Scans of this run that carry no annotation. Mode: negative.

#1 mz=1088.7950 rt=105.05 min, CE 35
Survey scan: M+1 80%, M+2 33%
# Ion m/z	Abundance
713.888	1819
758.587	3184
759.559	3201
760.405	1313
1044.589	10000
1045.193	1671

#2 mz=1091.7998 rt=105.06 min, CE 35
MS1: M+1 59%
# Ion m/z	Abundance
713.510	1053
714.679	1394
758.253	1166
759.698	4243
760.547	1199
761.871	414
778.433	865
1040.290	3340
1044.466	3152
1045.486	10000
1054.823	2184
1068.966	1615

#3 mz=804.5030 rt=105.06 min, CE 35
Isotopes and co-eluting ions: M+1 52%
# Ion m/z	Abundance
759.557	2455
760.618	10000
777.973	423

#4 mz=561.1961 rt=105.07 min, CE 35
# Ion m/z	Abundance
285.211	8716
489.185	10000
499.437	8628
516.470	8945

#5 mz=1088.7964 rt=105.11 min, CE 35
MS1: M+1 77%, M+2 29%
# Ion m/z	Abundance
712.489	592
730.385	436
758.639	2400
759.611	2303
1020.526	2122
1042.909	3091
1043.590	10000
1070.800	2122

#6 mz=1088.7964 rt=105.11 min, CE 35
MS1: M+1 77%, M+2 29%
# Ion m/z	Abundance
758.641	1411
760.629	839
972.699	723
1044.324	10000
1044.975	2240

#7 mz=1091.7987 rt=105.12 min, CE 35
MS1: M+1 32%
# Ion m/z	Abundance
761.640	2345
1045.751	9824
1046.681	882
1064.069	10000
1069.025	1076

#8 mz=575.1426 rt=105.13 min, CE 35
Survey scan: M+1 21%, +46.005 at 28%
# Ion m/z	Abundance
501.212	1610
519.152	406
531.131	10000

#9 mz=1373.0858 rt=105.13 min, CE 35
# Ion m/z	Abundance
1042.584	7192
1043.196	10000
1059.877	3384
1182.693	3606
1227.575	7349

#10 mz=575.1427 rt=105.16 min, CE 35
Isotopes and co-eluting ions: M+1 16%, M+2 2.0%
# Ion m/z	Abundance
457.199	437
501.160	2053
519.138	573
531.123	10000

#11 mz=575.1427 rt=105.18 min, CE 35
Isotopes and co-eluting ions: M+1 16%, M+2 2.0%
# Ion m/z	Abundance
501.290	476
502.188	1560
520.037	661
531.196	3640
532.248	10000

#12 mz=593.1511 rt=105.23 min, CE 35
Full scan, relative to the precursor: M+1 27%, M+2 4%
# Ion m/z	Abundance
284.065	2018
299.114	10000
341.266	426
549.014	458

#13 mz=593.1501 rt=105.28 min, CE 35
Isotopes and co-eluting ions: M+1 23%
# Ion m/z	Abundance
284.154	1740
299.195	10000
341.156	468
519.741	550
548.819	1368
549.651	471
575.035	518

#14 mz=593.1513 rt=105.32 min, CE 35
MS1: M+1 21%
# Ion m/z	Abundance
284.165	1812
299.150	10000
341.234	742
519.604	580
547.800	410
548.744	1150
570.832	897

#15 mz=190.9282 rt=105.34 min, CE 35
# Ion m/z	Abundance
146.811	10000

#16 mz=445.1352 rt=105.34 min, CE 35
# Ion m/z	Abundance
298.862	698
331.046	553
357.924	682
370.940	919
371.750	1014
379.293	523
386.904	825
398.825	1356
399.427	946
400.896	10000
401.721	3174
403.726	1130
404.765	1929
407.460	667
409.094	1267
417.186	824
418.073	2644
419.200	618
423.344	1086
426.762	3923
431.359	1820
432.741	1819

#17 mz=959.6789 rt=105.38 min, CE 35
# Ion m/z	Abundance
587.437	3020
769.168	2793
797.106	3296
802.811	2161
825.378	2250
856.553	1121
861.398	1282
868.717	3633
874.888	6362
877.672	4016
912.057	1321
913.600	10000
915.120	1777
930.111	4700
936.677	2998

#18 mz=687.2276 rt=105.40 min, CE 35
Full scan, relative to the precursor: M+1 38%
# Ion m/z	Abundance
311.200	10000
326.922	3008
467.297	1847
507.218	4680
527.680	1482
586.029	1743
597.253	2183
612.890	3408
613.941	3611
624.815	1392
628.258	2194
629.552	2820
630.532	1456
640.962	6978
642.002	2988
642.879	2937
643.730	3916
656.162	4495
658.863	3640
664.549	2100
665.163	2712
669.639	1587

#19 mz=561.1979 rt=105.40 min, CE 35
# Ion m/z	Abundance
372.857	1270
379.242	1592
415.060	2090
441.266	2299
469.690	5020
470.927	1686
474.844	1298
486.515	1179
487.142	1649
487.770	1781
495.344	2739
501.025	997
514.946	10000
515.740	3000
516.797	6235
517.776	1288
524.276	1237
532.983	1630
535.099	3738
537.004	2737
539.967	3713
543.308	5542

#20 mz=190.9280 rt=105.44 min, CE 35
# Ion m/z	Abundance
146.935	10000

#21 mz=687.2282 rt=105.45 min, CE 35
# Ion m/z	Abundance
311.133	9546
491.108	1829
507.267	7549
524.766	2148
569.921	1687
596.070	2341
601.032	5737
613.039	4634
615.378	1904
625.781	3342
626.678	4604
634.801	1764
640.718	9336
642.054	4941
642.828	4802
643.490	5488
650.741	2281
656.969	1946
663.538	4697
664.983	10000
668.687	2383
678.131	3843

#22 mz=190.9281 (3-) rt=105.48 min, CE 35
# Ion m/z	Abundance
146.907	10000

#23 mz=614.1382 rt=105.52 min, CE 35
# Ion m/z	Abundance
360.934	2214
507.608	2644
511.553	1996
523.657	1835
526.806	2534
540.513	1392
545.191	1730
551.060	3586
552.804	1895
553.502	2362
567.516	2404
568.205	2423
568.963	3811
570.105	10000
570.891	5029
578.803	2467
580.288	3523
590.286	3040
591.564	6270
595.520	6968
598.801	1930
603.821	1379

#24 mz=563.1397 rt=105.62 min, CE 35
# Ion m/z	Abundance
168.869	468
269.151	10000
283.222	742
311.067	1073
431.153	1339
443.232	664
510.909	574
518.796	1393
520.031	845
533.395	551
540.501	738
544.476	879

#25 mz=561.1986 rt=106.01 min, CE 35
# Ion m/z	Abundance
245.201	953
380.922	561
431.047	5254
472.675	2832
474.199	1953
476.131	2385
488.885	1040
490.826	1536
492.738	1370
508.686	728
514.650	2876
516.730	10000
517.482	5884
518.264	2004
522.734	1036
530.078	9404
532.354	3445
533.891	1511
537.533	621
539.056	4661
542.937	3545
543.712	1492

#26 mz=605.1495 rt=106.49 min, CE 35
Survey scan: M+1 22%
# Ion m/z	Abundance
269.148	10000
283.085	685
443.142	1678
473.146	5278
515.627	522
519.114	401
545.180	8535
558.695	1094
559.825	974
560.449	1459
561.577	2727
563.238	8179
568.474	650
569.811	858
574.635	1503
576.707	1606
582.249	693
583.264	1177
587.027	763
588.105	933
594.810	1018
596.796	939

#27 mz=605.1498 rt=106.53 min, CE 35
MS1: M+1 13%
# Ion m/z	Abundance
269.143	7930
310.997	1504
376.442	430
409.287	1211
473.080	4404
502.066	1053
516.435	958
530.732	2311
534.539	624
545.229	6250
546.199	1177
558.122	2245
560.731	852
563.248	10000
568.937	579
569.674	1600
576.946	1038
582.817	1470
587.057	757
590.368	836

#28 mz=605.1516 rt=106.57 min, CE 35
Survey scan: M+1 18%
# Ion m/z	Abundance
269.213	10000
311.186	1013
443.238	1783
473.513	2317
516.971	1487
517.865	437
530.865	836
543.782	526
545.270	4756
548.913	933
559.115	510
560.936	920
561.734	1311
563.261	8398
563.917	2043
578.379	3169
582.900	1360
595.916	802

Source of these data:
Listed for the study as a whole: Petroselinum crispum, blank sample
Mass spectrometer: LTQ-FT (Thermo Fisher Scientific)
Sample: organism: Petroselinum crispum; cultivar: Paramount; tissue: root
Title: LC-MS analysis of parsley
Accession: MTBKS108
